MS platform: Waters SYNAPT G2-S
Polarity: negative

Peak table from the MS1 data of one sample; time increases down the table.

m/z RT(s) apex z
511.177 362 7.3e2 -
449.236 362 6.1e2 -
443.153 362 5.1e2 -
445.170 366 1.1e3 -
479.153 366 1.1e3 -
430.180 366 5.8e2 -
456.158 371 1.4e3 -
193.087 371 1.3e3 -
359.134 374 1.7e3 -
459.185 374 1.2e3 -
360.147 374 6.5e2 -
487.218 378 1.7e3 -
162.023 378 1.4e3 -
473.203 378 1.4e3 -
371.207 378 1.4e3 -
257.176 378 1.3e3 -
344.153 378 1.1e3 -
593.256 383 1.7e3 -
535.310 383 1.5e3 -
271.120 383 1.3e3 -
485.271 383 1.2e3 -
299.149 383 1.1e3 -
276.127 383 9.9e2 -
547.274 383 6.8e2 -
533.293 386 1.7e3 -
401.180 386 1.5e3 -
525.232 386 1.4e3 -
287.186 386 1.3e3 -
501.232 386 8.9e2 -
327.217 391 1.5e3 -
497.235 391 1.4e3 -
281.175 391 1.1e3 -
489.234 391 7.5e2 -
485.201 391 6.6e2 -
348.185 391 5.4e2 -
375.202 391 4.5e2 -
481.170 395 1.7e3 -
387.238 395 1.4e3 -
297.170 395 1.3e3 -
157.014 395 1.3e3 -
545.261 395 8.5e2 -
555.279 395 5.3e2 -
485.237 399 1.7e3 -
530.268 399 1.4e3 -
531.278 399 1.1e3 -
505.169 399 1.1e3 -
325.165 399 9.0e2 -
421.150 399 6.4e2 -
477.268 399 6.4e2 -
346.169 403 1.1e3 -
475.255 403 1.1e3 -
371.243 403 9.9e2 -
343.211 403 9.7e2 -
427.232 403 7.8e2 -
309.170 403 7.7e2 -
435.165 403 7.6e2 -
519.316 407 1.5e3 -
415.232 407 1.3e3 -
349.202 407 1.2e3 -
183.139 407 1.2e3 -
499.253 407 1.2e3 -
283.191 407 8.7e2 -
281.621 407 8.5e2 -
131.035 407 8.4e2 -
239.165 407 7.6e2 -
323.186 407 7.4e2 -
283.155 407 7.1e2 -
449.240 407 7.0e2 -
439.232 407 6.3e2 -
321.169 407 6.3e2 -
471.258 407 5.5e2 -
363.179 407 4.8e2 -
325.202 411 1.2e3 -
311.185 411 1.1e3 -
364.179 411 1.0e3 -
351.217 411 9.3e2 -
351.180 411 8.3e2 -
441.249 411 7.6e2 -
503.284 411 7.5e2 -
337.202 411 5.2e2 -
437.215 411 4.4e2 -
401.216 415 1.5e3 -
353.197 415 8.7e2 -
417.248 415 6.4e2 -
397.185 415 6.4e2 -
232.059 415 5.5e2 -
549.194 415 5.1e2 -
465.210 420 9.3e2 -
584.232 420 7.2e2 -
429.248 420 6.5e2 -
410.199 423 5.0e2 -
493.243 428 1.4e3 -
285.170 428 1.2e3 -
457.243 428 1.0e3 -
195.139 428 9.8e2 -
501.270 428 8.4e2 -
367.176 428 6.4e2 -
313.202 428 5.9e2 -
355.249 432 1.7e3 -
353.233 432 1.5e3 -
245.068 432 1.4e3 -
369.227 432 9.6e2 -
443.264 432 6.7e2 -
496.263 432 6.4e2 -
419.265 432 5.8e2 -
431.265 432 5.4e2 -
489.214 432 4.6e2 -
333.191 435 1.6e3 -
474.243 435 1.3e3 -
481.280 435 9.1e2 -
233.155 435 6.1e2 -
357.192 435 4.4e2 -
339.219 435 3.5e2 -
263.102 435 3.2e2 -
347.207 440 1.2e3 -
491.227 440 1.1e3 -
447.257 440 8.4e2 -
307.154 440 7.6e2 -
523.253 440 7.0e2 -
457.279 440 6.7e2 -
357.228 440 6.7e2 -
469.278 440 6.4e2 -
479.230 440 2.6e2 -
471.260 443 1.5e3 1
345.192 443 1.3e3 -
328.159 443 1.2e3 -
197.155 443 1.1e3 -
427.215 443 9.6e2 -
467.227 443 8.3e2 -
225.062 443 8.0e2 -
337.163 443 7.2e2 -
433.281 443 7.0e2 -
459.259 448 1.4e3 -
335.186 448 1.2e3 -
291.160 448 5.3e2 -
289.142 448 5.2e2 -
461.275 448 3.7e2 -
563.249 448 3.3e2 -
383.208 448 3.3e2 -
397.259 448 3.3e2 -
593.366 448 3.1e2 -
209.155 452 1.3e3 -
289.622 452 9.7e2 -
517.267 452 6.1e2 -
359.207 452 3.9e2 -
351.165 452 3.1e2 -
441.174 456 1.6e3 -
447.261 456 1.1e3 1
385.186 456 7.3e2 -
216.854 456 2.4e2 -
397.187 460 1.5e3 -
473.272 460 5.0e2 -
295.189 460 3.0e2 -
423.275 460 2.8e2 -
409.187 463 6.3e2 -
421.227 463 3.5e2 -
439.269 463 2.1e2 -
473.311 463 2.0e2 -
281.137 463 1.8e2 -
191.020 463 1.6e2 -
283.191 468 7.6e2 -
150.916 468 5.1e2 -
383.242 468 3.8e2 -
279.614 472 1.6e3 2
393.171 472 9.6e2 1
343.212 472 7.9e2 -
480.279 472 3.2e2 -
183.013 472 2.4e2 -
425.290 472 1.9e2 -
441.252 476 1.0e3 -
240.910 476 3.3e2 -
600.228 476 3.1e2 -
194.924 476 3.0e2 -
461.154 476 1.8e2 -
294.832 480 3.7e2 -
256.847 480 3.4e2 -
289.618 485 7.6e2 2
195.908 485 3.5e2 -
168.990 485 1.4e2 -
289.121 488 1.4e3 -
485.279 488 7.1e2 -
271.065 488 4.3e2 -
351.219 491 2.9e2 -
266.151 496 6.6e2 -
411.239 496 5.7e2 -
354.828 496 1.9e2 -
374.907 496 1.6e2 -
249.963 496 1.5e2 -
146.939 500 5.7e2 -
311.222 500 5.2e2 -
295.136 500 3.1e2 -
146.924 500 2.8e2 -
157.931 500 2.0e2 -
134.062 504 1.9e2 -
248.081 504 1.6e2 -
192.929 508 4.0e2 -
473.282 512 7.7e2 1
166.910 512 3.3e2 -
238.836 512 2.7e2 -
216.852 512 2.6e2 -
